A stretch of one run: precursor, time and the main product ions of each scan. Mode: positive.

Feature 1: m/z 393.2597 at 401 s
strong (>30%): 393.260
medium (5-30%): 391.257 387.215 303.852 350.185 80.028 206.971 221.068 129.073 119.082 121.099 231.983 273.186 127.038 189.086 332.176 387.149 274.232

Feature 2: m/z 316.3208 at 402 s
strong (>30%): 316.322
medium (5-30%): 223.063 299.064 225.046
weak (<5%): 106.084 88.075 281.054 265.021 133.064 241.142 226.043 254.065 314.185 202.101 269.137 147.077 207.017 287.143

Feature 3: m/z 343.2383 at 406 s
strong (>30%): 229.076 202.873 265.175 162.098 309.086 117.066 135.080 148.121 153.088 328.086 341.057 130.998 289.325

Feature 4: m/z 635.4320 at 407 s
strong (>30%): 635.435
medium (5-30%): 633.420 355.229
weak (<5%): 129.054 220.109 215.114 632.375 633.488 331.194 205.088 481.240 633.343 520.301 552.174 117.083 316.057 544.348 578.401

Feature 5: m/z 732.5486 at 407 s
strong (>30%): 732.553 288.130 116.077 715.510 175.128 176.135 135.073 371.038 367.277 707.302 426.141 432.155 117.091 729.830 503.328 392.251 556.383 616.384

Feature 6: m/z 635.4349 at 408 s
strong (>30%): 635.435
medium (5-30%): 633.421
weak (<5%): 131.091 632.382 113.097 229.148 394.917 458.984 471.056 393.239 519.341 403.914 260.206 470.049 312.904 315.022 333.184 475.978

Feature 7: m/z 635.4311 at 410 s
strong (>30%): 635.435
medium (5-30%): 633.412 633.363
weak (<5%): 528.536 308.900 354.231 475.279 271.185 335.169 345.205 189.146 325.142 198.092 331.204 440.236 339.313 614.481 374.054

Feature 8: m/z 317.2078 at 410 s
strong (>30%): 317.205 225.040 224.068 300.061
medium (5-30%): 225.062 299.185 315.208 128.056 281.053 214.025 139.118 85.102 164.985 265.013 298.320 102.088 106.080 209.009

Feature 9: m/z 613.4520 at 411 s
strong (>30%): 610.363 299.198 117.088
medium (5-30%): 233.176 317.206 257.075 175.132 611.387 370.169 611.350 300.198 369.136 314.883 129.090 292.214 464.254 199.065 362.252

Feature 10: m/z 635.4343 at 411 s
strong (>30%): 635.435
medium (5-30%): 633.446 357.154 633.429 305.181 325.145 632.385 215.060 250.142
weak (<5%): 457.170 633.187 407.210 280.047 563.182 148.083 631.399 559.208 342.150

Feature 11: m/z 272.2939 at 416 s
strong (>30%): 272.294
medium (5-30%): 90.054 147.074 230.979 186.007 254.274

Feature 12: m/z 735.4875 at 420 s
strong (>30%): 735.482 733.473
medium (5-30%): 620.576 589.225 284.120 549.424 733.546 578.199
weak (<5%): 405.160 474.232 229.216 732.440 175.040 387.228 414.222 531.164 540.241 682.427

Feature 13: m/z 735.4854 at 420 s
strong (>30%): 735.485
medium (5-30%): 733.474
weak (<5%): 117.087 516.728 254.117 353.044 580.147 439.128 437.202 351.169 507.198 608.801 163.110 507.370 560.213 676.219 709.628 732.657

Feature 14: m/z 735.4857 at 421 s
strong (>30%): 735.487
medium (5-30%): 733.474
weak (<5%): 117.092 731.532 175.130 733.315 271.148 365.142 508.158 641.278 721.312 363.259 583.244 727.289 430.171 291.215 449.267 171.138

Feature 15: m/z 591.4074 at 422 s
strong (>30%): 591.407
medium (5-30%): 117.037 117.088 436.659 553.219 185.059 588.262 420.655
weak (<5%): 249.137 297.172 539.228 589.379 270.716 273.165 358.208 541.190 229.158 537.293

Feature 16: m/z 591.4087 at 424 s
strong (>30%): 591.406
medium (5-30%): 357.139 266.968 570.637 240.959 423.172 495.183 536.271 300.988 371.204 331.205 503.244 569.280 236.147 238.146 288.193 337.112 589.421

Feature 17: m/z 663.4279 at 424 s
strong (>30%): 663.427
medium (5-30%): 101.059 581.390 625.341 616.168 105.987 381.189 273.067 351.146 176.977 335.114
weak (<5%): 609.203 403.157 228.941 637.167 313.087 510.246 405.160

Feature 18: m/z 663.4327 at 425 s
strong (>30%): 663.427
medium (5-30%): 661.449 296.293 541.167 239.132 406.166 545.221 388.228 515.193 633.634 423.276 412.906 511.268 181.075 259.980 455.154 628.251 300.923

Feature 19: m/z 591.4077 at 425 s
strong (>30%): 591.411
medium (5-30%): 471.171 187.089 255.173 175.133 259.117 258.271 447.244 579.798 589.316 282.981 294.150 406.172 437.338 197.125 359.272 477.982 133.102

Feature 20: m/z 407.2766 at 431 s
strong (>30%): 407.278
medium (5-30%): 231.136 352.860 265.153 330.963 315.968 145.026 163.041 341.187 347.069 393.168 117.090 264.875 295.851 329.940 383.142 389.146
weak (<5%): 350.323

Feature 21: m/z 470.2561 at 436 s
strong (>30%): 470.258
medium (5-30%): 349.170 454.222
weak (<5%): 333.131 378.212 306.122 239.074 362.166 456.248 336.187 235.155 251.146 344.167 363.216 409.171 259.125 323.185 388.199

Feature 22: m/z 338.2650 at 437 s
strong (>30%): 338.262
medium (5-30%): 155.084 279.698 293.161 99.078 310.090 220.139 318.245 211.129 209.113 238.113 249.144 195.047
weak (<5%): 153.050 225.033 142.956 292.911

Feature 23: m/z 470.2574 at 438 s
strong (>30%): 470.257
medium (5-30%): 349.164 454.235 382.149 334.152
weak (<5%): 377.205 335.159 456.244 224.128 192.932 426.214 236.136 289.099 310.153 455.231 276.088 433.249 458.205

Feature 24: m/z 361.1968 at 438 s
strong (>30%): 361.196
medium (5-30%): 251.089 172.953 301.097 212.106 250.084 273.139 333.163 354.880 278.849

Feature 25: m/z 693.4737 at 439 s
strong (>30%): 693.473
medium (5-30%): 691.448 400.669
weak (<5%): 187.138 371.164 526.287 419.168 610.244 342.038 328.213 532.782 659.091 277.215 639.356 690.538 135.076 349.184 361.215

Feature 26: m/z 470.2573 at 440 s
strong (>30%): 470.256
medium (5-30%): 361.167 401.176 454.222 403.164 334.135 462.201 367.005 400.668 174.033 309.949 435.676 128.056 410.156 437.190 232.104 423.238 301.103

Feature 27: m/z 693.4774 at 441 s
strong (>30%): 693.479 371.164
medium (5-30%): 691.458 349.183 119.081 117.091 411.189 669.356 205.102
weak (<5%): 333.188 528.239 674.446 691.404 163.027 213.137 317.171 372.170 444.202

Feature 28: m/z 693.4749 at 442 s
strong (>30%): 693.470 371.160
medium (5-30%): 691.461 501.326 325.201 649.662 451.267 555.171 569.730 367.139 261.034
weak (<5%): 399.123 293.234 387.151 531.196 322.993 352.254 667.429

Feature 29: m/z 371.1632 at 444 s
strong (>30%): 371.161
medium (5-30%): 328.205 183.098 97.063 189.135 298.737
weak (<5%): 183.047 323.313 343.149 346.210 363.136 211.212 336.357 125.054 223.060 185.131 308.942 343.074

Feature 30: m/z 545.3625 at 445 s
strong (>30%): 545.367
medium (5-30%): 419.190 510.223 426.165 489.260 543.347 275.192 299.263 131.085 480.010 503.242 113.131 161.129 227.114 325.218 344.066 378.146 385.185

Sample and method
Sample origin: Citrus sinensis
Acquired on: maXis 4G
Preparation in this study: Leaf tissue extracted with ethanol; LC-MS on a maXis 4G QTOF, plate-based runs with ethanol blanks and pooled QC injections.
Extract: ethanol
Material: leaf
Strain: Valencia orange
Title: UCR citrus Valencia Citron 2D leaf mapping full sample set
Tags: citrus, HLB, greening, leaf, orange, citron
